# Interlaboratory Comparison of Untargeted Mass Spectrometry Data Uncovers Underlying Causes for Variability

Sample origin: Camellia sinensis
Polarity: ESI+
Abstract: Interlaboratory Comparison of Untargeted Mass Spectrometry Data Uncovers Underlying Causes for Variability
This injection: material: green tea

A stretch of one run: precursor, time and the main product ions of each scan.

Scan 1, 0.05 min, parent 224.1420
167.911 7
166.059 7
165.913 3
165.056 100
153.912 3
141.958 7
138.970 4
121.066 25
119.051 6
113.964 3
101.959 2
101.949 6
97.970 11
94.074 2
93.070 28
91.055 2
79.055 8
60.080 2

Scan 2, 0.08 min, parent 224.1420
182.962 4
169.911 3
168.948 4
167.913 10
166.059 9
165.914 3
165.056 100
153.914 5
141.960 4
121.066 29
119.050 5
101.951 6
97.969 8
94.075 4
93.071 30
91.056 3
79.054 6
60.082 4

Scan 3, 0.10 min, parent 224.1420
167.913 8
167.060 2
166.060 8
165.912 3
165.056 100
153.910 4
141.961 6
141.936 3
137.968 2
121.066 22
119.050 6
101.950 9
97.969 8
93.071 33
80.060 2
79.055 6
60.081 3
58.068 3

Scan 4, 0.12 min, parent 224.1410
182.964 3
168.948 3
167.913 6
166.059 7
165.055 100
153.915 4
141.958 6
141.937 4
138.969 2
121.064 27
119.050 2
113.966 2
101.949 3
97.970 8
94.073 3
93.070 25
79.055 6
60.082 3

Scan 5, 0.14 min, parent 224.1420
190.935 2
168.953 3
167.912 11
166.060 8
165.913 4
165.056 100
153.914 2
141.958 5
138.970 2
122.070 2
121.066 29
119.048 4
101.950 6
97.970 10
94.072 3
93.071 34
91.054 4
79.055 9

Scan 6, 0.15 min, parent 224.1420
182.964 3
167.914 8
166.057 11
165.912 3
165.055 100
153.907 3
141.961 6
137.965 4
122.068 4
121.066 35
119.050 4
101.950 6
97.970 13
94.073 3
93.070 37
79.054 10
77.041 2
60.081 2

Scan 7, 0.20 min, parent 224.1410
182.964 2
167.914 9
166.059 9
165.914 4
165.056 100
153.914 3
141.960 5
141.936 3
138.974 3
137.965 4
121.066 30
101.950 4
97.970 9
93.070 40
91.053 3
79.055 7
60.080 3
58.064 5

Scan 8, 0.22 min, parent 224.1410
185.903 3
182.961 4
167.912 7
166.058 10
165.910 3
165.055 100
153.913 3
141.958 4
137.966 3
121.065 32
119.050 3
101.949 4
97.971 9
93.070 26
91.058 3
79.054 7
60.081 3
58.065 3

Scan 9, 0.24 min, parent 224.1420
190.931 3
185.901 3
169.906 2
167.913 8
166.912 2
166.059 9
165.056 100
153.910 3
141.960 6
140.956 2
121.066 24
119.046 5
101.951 3
97.969 7
94.074 4
93.070 32
79.056 5
58.065 2

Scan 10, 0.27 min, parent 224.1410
168.949 6
167.921 3
167.911 8
166.062 9
165.911 4
165.055 100
141.960 4
141.934 3
137.963 3
121.066 24
119.049 4
113.959 3
101.950 3
97.970 7
93.070 31
91.053 3
79.056 6
60.083 3

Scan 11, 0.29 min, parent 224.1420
182.960 5
168.948 3
167.917 9
166.058 8
165.913 3
165.055 100
141.958 3
141.937 3
138.975 3
137.967 4
121.066 34
120.052 3
119.050 5
97.968 12
94.073 3
93.071 40
79.055 9
58.065 3

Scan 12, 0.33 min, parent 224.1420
182.961 4
167.913 9
166.058 13
165.056 100
153.912 4
141.959 7
141.938 3
138.969 3
137.967 3
136.930 3
121.065 28
119.049 6
101.949 6
97.971 12
93.071 36
79.055 9
60.082 3
58.065 4

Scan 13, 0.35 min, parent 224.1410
182.961 4
179.129 3
169.904 3
167.911 7
166.059 8
165.055 100
141.959 5
137.964 3
122.069 3
121.065 34
119.047 3
113.960 3
101.950 7
97.970 10
93.071 33
79.054 6
60.081 3
58.063 3

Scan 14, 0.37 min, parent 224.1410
168.953 4
167.961 6
166.960 31
166.058 16
165.911 4
165.056 100
163.977 6
161.983 5
146.999 5
138.968 9
121.066 26
120.954 12
101.950 4
97.970 6
93.070 40
79.055 7
60.081 4
58.066 4

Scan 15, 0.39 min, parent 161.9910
146.999 2
144.999 2
143.970 2
142.967 3
127.000 1
124.957 26
123.957 2
122.960 2
119.003 2
113.962 2
112.949 2
100.026 3
85.972 1
84.960 2
84.012 11
83.931 1
83.015 18
82.014 100

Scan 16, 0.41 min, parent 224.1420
205.910 1
182.959 1
167.060 3
166.060 8
165.056 100
141.957 4
122.070 4
121.065 26
119.051 2
97.969 5
94.073 3
93.071 29
91.056 3
90.976 3
79.055 7
77.041 2
60.081 2
58.065 3

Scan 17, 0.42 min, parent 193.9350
154.137 24
151.976 3
139.075 3
138.068 24
136.048 10
135.046 100
116.128 3
113.965 22
113.943 2
112.971 2
110.074 3
110.045 4
106.994 3
95.062 27
79.052 4
72.937 5
71.952 4
60.083 5

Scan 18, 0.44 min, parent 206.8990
191.108 9
190.108 100
188.095 9
172.098 13
171.085 2
170.083 7
170.073 2
167.976 3
140.073 3
134.063 3
128.071 2
126.948 6
124.077 8
122.059 4
88.076 2
84.047 3
81.034 3
58.066 5

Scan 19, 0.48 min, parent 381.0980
321.997 25
219.027 74
201.016 100

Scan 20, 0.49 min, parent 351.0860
335.145 16
317.134 74
299.126 24
281.112 11
270.120 14
269.114 100
256.079 23
245.048 14
238.066 29
226.073 15
209.061 10
208.061 49
194.085 17
191.102 18
174.077 56
130.088 13
128.072 17
111.044 15

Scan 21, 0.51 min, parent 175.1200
160.086 1
159.085 9
158.118 4
158.082 100
131.054 1
130.106 2
130.087 4
130.051 17
129.103 24
112.077 2
111.093 1
102.055 2
85.048 2
85.029 1
84.045 33

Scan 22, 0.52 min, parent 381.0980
306.994 37
288.983 31
270.971 37
252.820 17
226.987 21
219.027 78
201.954 22
201.014 100
191.952 24
150.952 24

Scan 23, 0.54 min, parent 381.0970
307.058 15
307.012 17
306.994 24
288.979 27
272.068 16
270.974 17
219.026 60
201.017 100
191.029 12
150.952 12
127.039 16

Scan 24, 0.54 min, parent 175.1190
160.088 2
159.084 9
158.082 100
137.001 2
130.106 2
130.086 4
130.050 15
129.103 23
117.004 1
116.006 7
112.076 2
111.092 1
107.001 11
102.056 2
97.995 5
85.047 2
85.029 1
84.045 33

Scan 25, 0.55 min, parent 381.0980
340.973 22
326.976 20
306.994 24
304.983 26
291.013 27
288.980 27
287.074 27
270.971 29
252.827 26
226.982 26
219.026 44
218.967 58
204.085 44
201.018 100
191.948 31
187.015 19
173.025 18
150.951 37

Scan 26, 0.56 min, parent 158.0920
130.087 39
130.053 9
117.004 7
116.007 67
112.076 7
111.092 6
108.997 10
107.997 14
107.001 100
99.990 7
98.994 10
97.995 52
86.004 17
85.029 21
79.021 9
76.998 16
72.045 8
67.992 6

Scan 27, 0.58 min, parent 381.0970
306.993 58
298.835 27
288.986 70
284.986 20
270.977 37
265.049 21
260.974 59
252.826 25
246.994 21
226.983 26
219.023 100
218.967 66
201.015 49
191.955 84
191.030 28
182.981 23
182.969 27
150.953 50

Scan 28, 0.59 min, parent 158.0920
144.988 10
130.087 17
117.003 6
116.006 79
114.986 14
111.092 5
107.999 9
107.001 100
105.980 5
99.990 7
98.992 8
97.995 50
86.004 17
85.028 11
84.046 5
79.021 10
76.998 11
67.993 9

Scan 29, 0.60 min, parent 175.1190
159.084 12
158.082 100
137.002 13
134.957 7
130.088 4
130.051 17
129.102 27
117.003 4
116.968 3
116.007 42
112.077 3
107.001 52
98.993 3
97.994 32
86.004 6
84.045 28
76.998 6
67.994 3

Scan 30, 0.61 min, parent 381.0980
306.990 57
305.069 24
302.980 25
298.831 31
291.008 21
288.983 100
270.971 33
252.825 25
245.980 31
226.979 30
218.966 58
201.956 30
191.953 27
190.035 21
182.965 21
163.039 38
150.952 45
147.074 27
